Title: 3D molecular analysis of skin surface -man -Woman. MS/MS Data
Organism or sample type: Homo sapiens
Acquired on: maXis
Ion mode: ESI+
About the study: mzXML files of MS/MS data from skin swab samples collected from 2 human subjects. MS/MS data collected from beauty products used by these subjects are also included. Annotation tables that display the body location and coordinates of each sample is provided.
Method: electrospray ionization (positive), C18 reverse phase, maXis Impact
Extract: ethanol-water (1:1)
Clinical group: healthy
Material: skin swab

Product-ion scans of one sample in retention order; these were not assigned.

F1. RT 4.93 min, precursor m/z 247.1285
strong (>30%): 247.131 135.054
medium (5-30%): 145.056 213.127 221.100 243.055 181.057 227.092 220.234 210.168

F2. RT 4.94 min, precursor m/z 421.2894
strong (>30%): 421.294 419.279 419.237 419.708 393.177
medium (5-30%): 220.025 419.168 205.077 193.998 299.111

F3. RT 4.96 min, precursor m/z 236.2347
strong (>30%): 163.075 214.075 151.064 125.029 179.099 97.095 189.164 211.208 106.033 191.140

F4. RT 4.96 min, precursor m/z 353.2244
strong (>30%): 351.215
medium (5-30%): 353.224 351.170 279.137 322.119 291.213 333.211 351.296 119.081 209.110

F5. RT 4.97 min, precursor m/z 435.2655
strong (>30%): 433.257 167.098 415.246 233.088 417.185 390.224 332.907 337.158 203.144 313.170

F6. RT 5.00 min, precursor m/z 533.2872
strong (>30%): 531.268 531.303 485.190 345.187 373.220 531.488 137.058 260.975 377.226 464.293

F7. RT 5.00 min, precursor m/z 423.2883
strong (>30%): 423.290 240.233 233.116 385.208 337.341 357.207 205.084 127.121 249.164 337.136

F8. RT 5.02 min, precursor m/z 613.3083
strong (>30%): 611.352 599.333 143.944 409.221 611.322 336.176 181.060 109.865 313.123 142.099

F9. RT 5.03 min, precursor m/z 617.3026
strong (>30%): 501.283 157.018 495.272 158.931 227.126 438.218 411.251 445.228 506.296 359.212

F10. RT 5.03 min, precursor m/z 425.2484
strong (>30%): 425.245
medium (5-30%): 423.230 173.008 174.085 170.998 405.217 423.288 309.203 333.245 267.090

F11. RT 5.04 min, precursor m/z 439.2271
strong (>30%): 439.230 437.253
medium (5-30%): 281.184 293.184 223.824 436.669 361.192 368.655 367.178 436.272

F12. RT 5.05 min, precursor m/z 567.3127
strong (>30%): 567.315 131.046 246.132 270.121 125.100 183.107 441.114 531.308 565.378 252.122

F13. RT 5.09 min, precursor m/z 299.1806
strong (>30%): 299.183
medium (5-30%): 247.097 153.092 297.070 207.169 247.159 240.228 264.241 231.002 160.137

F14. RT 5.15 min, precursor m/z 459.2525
strong (>30%): 253.146 441.248 214.148 415.248 429.189 250.176 347.209 423.227 344.097 421.759

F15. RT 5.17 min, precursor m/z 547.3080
strong (>30%): 373.220 401.235 529.289 355.216 511.305 360.222 98.073 213.114 338.268 362.149

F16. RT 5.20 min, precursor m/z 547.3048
strong (>30%): 359.209 415.232 529.306 338.271 369.226 510.316 387.269 345.180 370.218 402.228

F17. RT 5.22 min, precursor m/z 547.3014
strong (>30%): 373.263 245.137 387.242 529.295 544.328 239.073 349.140 351.170 462.177 152.050

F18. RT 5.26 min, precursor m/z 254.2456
strong (>30%): 254.248
medium (5-30%): 224.233 235.211 214.131 236.243 229.993 184.210 193.963 189.003 197.016

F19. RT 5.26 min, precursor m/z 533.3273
strong (>30%): 533.321 373.224 515.315 355.705 345.239 359.240 530.956 510.721 147.046 377.191

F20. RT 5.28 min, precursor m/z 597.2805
strong (>30%): 597.289
medium (5-30%): 229.089 595.311 292.322 564.769 245.000 359.152 294.811 227.132 550.864

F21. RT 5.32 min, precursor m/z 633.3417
strong (>30%): 227.127 631.300 631.354 321.166 376.017 159.114 542.084 631.336 215.003 320.193

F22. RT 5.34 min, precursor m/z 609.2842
strong (>30%): 609.281 240.219 243.044 125.100 331.100 457.205 267.162 551.298 555.226 417.230

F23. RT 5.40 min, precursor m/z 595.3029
strong (>30%): 595.311 593.380 169.093 593.314 297.205 135.121
medium (5-30%): 180.119 447.726 325.213 295.184

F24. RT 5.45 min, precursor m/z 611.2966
strong (>30%): 611.304
medium (5-30%): 609.294 198.062 171.102 500.285 175.113 287.125 292.897 97.095 239.024

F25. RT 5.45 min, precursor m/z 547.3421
strong (>30%): 529.337 387.239 370.231 545.320 545.358 511.330 251.039 123.080 227.150 359.251

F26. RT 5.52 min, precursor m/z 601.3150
strong (>30%): 598.328 599.323 583.310 268.261 116.986 415.233 227.126 584.313 365.132 477.269

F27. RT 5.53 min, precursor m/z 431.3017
strong (>30%): 254.247 122.036 429.238 213.113 229.137 133.061 347.101 143.109 185.116 269.150

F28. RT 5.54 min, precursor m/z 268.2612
strong (>30%): 268.264
medium (5-30%): 238.243 244.258 235.202 95.086 256.113 238.264 157.107 151.148 173.141

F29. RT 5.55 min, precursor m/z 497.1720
strong (>30%): 497.175 316.309 331.234
medium (5-30%): 399.255 207.138 370.165 477.280 184.074 337.107 258.153

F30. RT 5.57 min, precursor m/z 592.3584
strong (>30%): 337.103 589.302 590.319 143.106 505.291 245.143 347.178 353.148 365.134 249.156

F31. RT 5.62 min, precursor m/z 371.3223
strong (>30%): 268.264 371.322
medium (5-30%): 269.272 369.227 355.070 368.222 279.227 369.319 167.175 369.158

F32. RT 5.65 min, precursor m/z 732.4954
strong (>30%): 318.299 437.197 730.424 438.195 145.027 316.327 227.137 473.220 417.152 227.062

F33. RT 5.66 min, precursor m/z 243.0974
strong (>30%): 243.101 219.102
medium (5-30%): 133.049 134.066 160.200 224.222 153.094 211.069 135.117 224.100

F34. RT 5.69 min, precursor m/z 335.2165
strong (>30%): 335.221
medium (5-30%): 333.198 115.040 319.207 320.211 167.108 286.175 333.158 319.285 234.982

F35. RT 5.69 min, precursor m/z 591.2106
strong (>30%): 589.314 306.987 327.156 517.322 149.131 589.351 113.037 143.085 181.089 245.136

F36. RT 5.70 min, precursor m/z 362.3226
strong (>30%): 362.327
medium (5-30%): 344.313 326.303 345.320 327.305 346.326 341.308 350.954 349.118 299.288

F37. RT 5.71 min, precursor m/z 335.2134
strong (>30%): 335.218
medium (5-30%): 239.963 123.010 240.000 207.104 209.108 194.782 196.123 333.212 202.869

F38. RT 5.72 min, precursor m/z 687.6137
strong (>30%): 344.316 685.331 673.414 345.324 349.185 653.416 449.307 326.327 544.246 337.224

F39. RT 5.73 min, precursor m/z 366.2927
strong (>30%): 366.298 194.132 198.241 203.141 364.242 225.087 289.216 215.160 251.169
medium (5-30%): 349.709

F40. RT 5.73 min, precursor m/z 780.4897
strong (>30%): 437.199 736.068 365.162 133.101
medium (5-30%): 776.973 565.322 759.815 247.135 540.306 569.266

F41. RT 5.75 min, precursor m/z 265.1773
strong (>30%): 265.177 212.129 263.127 169.061 263.158 218.113 247.075 243.075 245.152

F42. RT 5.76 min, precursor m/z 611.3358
strong (>30%): 213.110 245.167 493.435 170.090 191.146 209.041 263.082 125.102 608.297 225.040

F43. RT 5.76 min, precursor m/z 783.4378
strong (>30%): 781.414 783.429 749.307 729.779 466.295 318.941 228.128 369.197 207.095 397.214

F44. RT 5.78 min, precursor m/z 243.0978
strong (>30%): 226.188 137.137 186.127 241.111 217.194

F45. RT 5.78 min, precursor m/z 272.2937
strong (>30%): 272.297
medium (5-30%): 255.245 132.167 227.036 232.138 243.124 109.065 118.000 253.223 235.205

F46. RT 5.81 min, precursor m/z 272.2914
strong (>30%): 211.147 75.059 158.964 158.197 226.217 211.205 209.197 224.804 212.866 116.844

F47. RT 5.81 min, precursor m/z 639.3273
strong (>30%): 337.106 639.330
medium (5-30%): 338.109 282.277 179.067 167.113 227.137 264.274 247.085 570.677

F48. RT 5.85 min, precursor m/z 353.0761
strong (>30%): 353.078 260.126 277.103 262.075 295.228 335.187 351.210 300.021 226.232 301.215

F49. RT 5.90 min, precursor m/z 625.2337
strong (>30%): 337.104 311.127 338.117 309.345 245.152 357.143 309.202 311.165 143.109 208.820

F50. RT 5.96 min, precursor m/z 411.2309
strong (>30%): 411.233
medium (5-30%): 369.074 137.139 409.297 317.364 340.906 409.190 400.189 337.194 371.149

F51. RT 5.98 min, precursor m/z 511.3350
strong (>30%): 511.338 395.307 179.819 157.099 209.813 179.072 383.236 361.198 463.138 354.234

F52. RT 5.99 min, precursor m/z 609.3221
strong (>30%): 609.329
medium (5-30%): 337.102 607.344 553.781 603.319 122.066 251.181 417.306 435.338 594.381

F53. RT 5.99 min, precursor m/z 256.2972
strong (>30%): 256.298 162.806 209.099 111.080 239.131
medium (5-30%): 237.116 172.879 193.193 254.180 157.005

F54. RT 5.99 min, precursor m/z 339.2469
strong (>30%): 337.104 339.248
medium (5-30%): 337.239 337.059 93.072 286.858 305.246 161.971 284.265 271.220

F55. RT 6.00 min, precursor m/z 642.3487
strong (>30%): 639.342 109.106 429.317 453.340 438.350 171.104 227.134 353.107 377.198 331.187

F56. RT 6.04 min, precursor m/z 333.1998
strong (>30%): 333.202 317.221 112.993
medium (5-30%): 109.100 308.124 285.091 202.053 231.174 258.277 258.721

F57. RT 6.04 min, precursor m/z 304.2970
strong (>30%): 91.054 97.970 256.989 243.176 123.047 165.091 284.293 173.098 285.292 247.090

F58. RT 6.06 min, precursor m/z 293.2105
strong (>30%): 291.192 229.990 161.136 125.098 222.820 277.175 243.922 151.115 183.098 278.157

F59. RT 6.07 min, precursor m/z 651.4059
strong (>30%): 337.103 338.107 277.945 651.410 272.191
medium (5-30%): 173.059 403.157 638.306 221.160 453.251

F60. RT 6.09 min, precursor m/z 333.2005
strong (>30%): 333.203
medium (5-30%): 218.940 288.269 301.813 295.191 272.198 212.248 267.103 280.996 291.205

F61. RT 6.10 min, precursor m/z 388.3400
strong (>30%): 388.344 269.252
medium (5-30%): 363.256 228.063 185.075 182.058 325.163 373.205 270.253 260.153

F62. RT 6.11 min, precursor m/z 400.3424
strong (>30%): 400.347 398.227 282.290 333.198 271.093 139.116 300.284 221.881 226.236 383.316

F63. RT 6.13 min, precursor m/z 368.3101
strong (>30%): 368.315 366.136
medium (5-30%): 347.176 365.129 237.071 332.199 349.672 277.206 342.158 321.249

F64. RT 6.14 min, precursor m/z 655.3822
strong (>30%): 653.382 331.286 239.248 653.372 211.055 210.810 652.373 183.829 182.130 271.080

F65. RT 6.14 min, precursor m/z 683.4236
strong (>30%): 681.400 680.900 337.102 680.392 352.126 523.307 338.117 494.834 197.097 441.290

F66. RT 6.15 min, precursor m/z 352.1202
strong (>30%): 352.124 227.907 313.727
medium (5-30%): 342.176 293.208 325.167 310.331 313.291 241.167 342.736

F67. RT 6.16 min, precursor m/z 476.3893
strong (>30%): 476.391 474.799 357.141 368.227 306.176 432.288 433.746 460.181 315.188
medium (5-30%): 241.028

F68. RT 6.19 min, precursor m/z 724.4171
strong (>30%): 724.412 722.423 467.227 721.833 609.315 95.088 397.236 708.417 720.434 177.132

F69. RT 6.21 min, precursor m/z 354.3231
strong (>30%): 269.248 176.097 145.066 329.176 173.049 171.109 337.231 336.341 348.705 285.172

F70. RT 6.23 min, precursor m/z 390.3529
strong (>30%): 388.218 99.908 372.341 383.934 307.294 135.052 143.087 300.914 388.334 325.158

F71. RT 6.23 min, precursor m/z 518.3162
strong (>30%): 518.319 261.109 285.922 149.060 189.956 307.158 135.077 348.180 218.151 316.209

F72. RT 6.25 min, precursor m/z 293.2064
strong (>30%): 147.113 251.159 276.126 218.107 181.086 291.189 278.220 222.212 158.971 290.344

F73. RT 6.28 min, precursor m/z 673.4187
strong (>30%): 671.441 355.149 263.165 173.133 225.921 337.099 95.089 485.319 405.282 483.318

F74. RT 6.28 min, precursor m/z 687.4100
strong (>30%): 355.157 687.417 625.359
medium (5-30%): 187.114 344.214 229.166 349.660 357.148 443.272 684.880

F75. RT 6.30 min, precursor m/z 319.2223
strong (>30%): 319.219
medium (5-30%): 317.337 220.134 317.200 301.218

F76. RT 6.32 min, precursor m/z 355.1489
strong (>30%): 355.149
medium (5-30%): 313.185 216.766 313.292 246.150 239.731 290.992 331.194 353.227 263.165

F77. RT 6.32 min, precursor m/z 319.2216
strong (>30%): 319.222
medium (5-30%): 302.214 165.094 255.231 315.990 119.083 299.304 133.063 301.201 247.216

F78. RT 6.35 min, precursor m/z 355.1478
strong (>30%): 313.182 280.103 332.298 129.080 286.134 295.279 313.282 262.862 342.194 165.169

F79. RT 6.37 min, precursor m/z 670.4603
strong (>30%): 310.312 328.324 329.326 365.141
medium (5-30%): 667.647 195.129 204.093 661.782 667.845 207.121

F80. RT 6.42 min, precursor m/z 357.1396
strong (>30%): 355.221 355.280 342.342 282.774 319.222 133.102 315.174 217.153 157.013 291.268

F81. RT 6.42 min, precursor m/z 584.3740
strong (>30%): 205.141 95.086 409.316 549.382 581.331 393.182 151.109 474.174 487.252 507.272

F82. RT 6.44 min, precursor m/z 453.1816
strong (>30%): 279.218 109.105 428.160 204.924 451.267 451.316 341.908 157.092 270.111 393.159

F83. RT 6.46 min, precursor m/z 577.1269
strong (>30%): 577.134 365.141 149.026 341.065
medium (5-30%): 559.393 170.101 293.180 177.049 194.048 216.104

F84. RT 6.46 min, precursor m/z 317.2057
strong (>30%): 317.209
medium (5-30%): 149.059 225.052 315.188 147.096 109.107 232.891 286.188 271.145 118.944

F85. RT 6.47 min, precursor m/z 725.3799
strong (>30%): 381.111 383.111 365.113
medium (5-30%): 365.138 399.171 681.432 237.141 439.343 548.404 225.138

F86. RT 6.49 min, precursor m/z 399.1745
strong (>30%): 399.178
medium (5-30%): 105.038 283.255 366.132 286.312 263.957 296.296 142.940 261.180 132.096

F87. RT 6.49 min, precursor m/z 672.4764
strong (>30%): 330.335
medium (5-30%): 331.337 312.326 365.135 655.418 294.288 107.091 294.319 235.153 484.303

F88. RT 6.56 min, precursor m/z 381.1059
strong (>30%): 381.108
medium (5-30%): 155.110 289.873 333.186 206.837 379.262 338.251 209.108 342.216 365.938

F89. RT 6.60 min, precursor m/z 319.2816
strong (>30%): 317.210 107.072 291.179 257.219 319.278 213.229
medium (5-30%): 316.308

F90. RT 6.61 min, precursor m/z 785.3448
strong (>30%): 443.201
medium (5-30%): 444.206 142.933 785.349 782.964 260.900 221.083 676.396 782.567 153.131

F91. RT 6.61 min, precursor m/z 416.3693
strong (>30%): 416.374
medium (5-30%): 297.279 298.287 137.141 308.139 264.183 385.226 393.159 366.395 338.247

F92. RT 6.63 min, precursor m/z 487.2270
strong (>30%): 487.229
medium (5-30%): 442.190 365.144 406.180 240.982 419.178 219.859 202.158 277.013 424.179

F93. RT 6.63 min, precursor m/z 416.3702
strong (>30%): 416.374 297.276
medium (5-30%): 369.155 189.879 333.141 298.275 401.165 190.953 154.926 379.287

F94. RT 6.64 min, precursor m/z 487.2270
strong (>30%): 487.231
weak (<5%): 401.166 437.737 424.185 474.147 432.200 142.941 175.150 396.230 317.186

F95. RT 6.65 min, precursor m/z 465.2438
strong (>30%): 385.291
medium (5-30%): 386.293 445.353 223.064 403.365 363.198 164.159 387.296 449.474 384.870

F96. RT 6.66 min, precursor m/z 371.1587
strong (>30%): 338.338 356.351 351.161 162.070 354.189 349.072 262.184 239.023 275.131 156.086

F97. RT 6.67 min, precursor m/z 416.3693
strong (>30%): 416.372 297.279
medium (5-30%): 298.281 333.139 369.156 289.206 365.303 193.132 311.285 369.197

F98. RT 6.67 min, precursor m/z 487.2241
strong (>30%): 487.231
medium (5-30%): 419.196 276.120 485.340 150.197 352.312 247.188 252.922 402.176 257.996

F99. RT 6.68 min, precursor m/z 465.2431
strong (>30%): 385.292
medium (5-30%): 463.291 386.302 406.189 347.175 272.980 365.128 383.148 451.228 272.192

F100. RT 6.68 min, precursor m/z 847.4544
strong (>30%): 847.460 430.168 347.095
medium (5-30%): 405.135 591.221 531.256 692.198 226.931 499.315 497.347
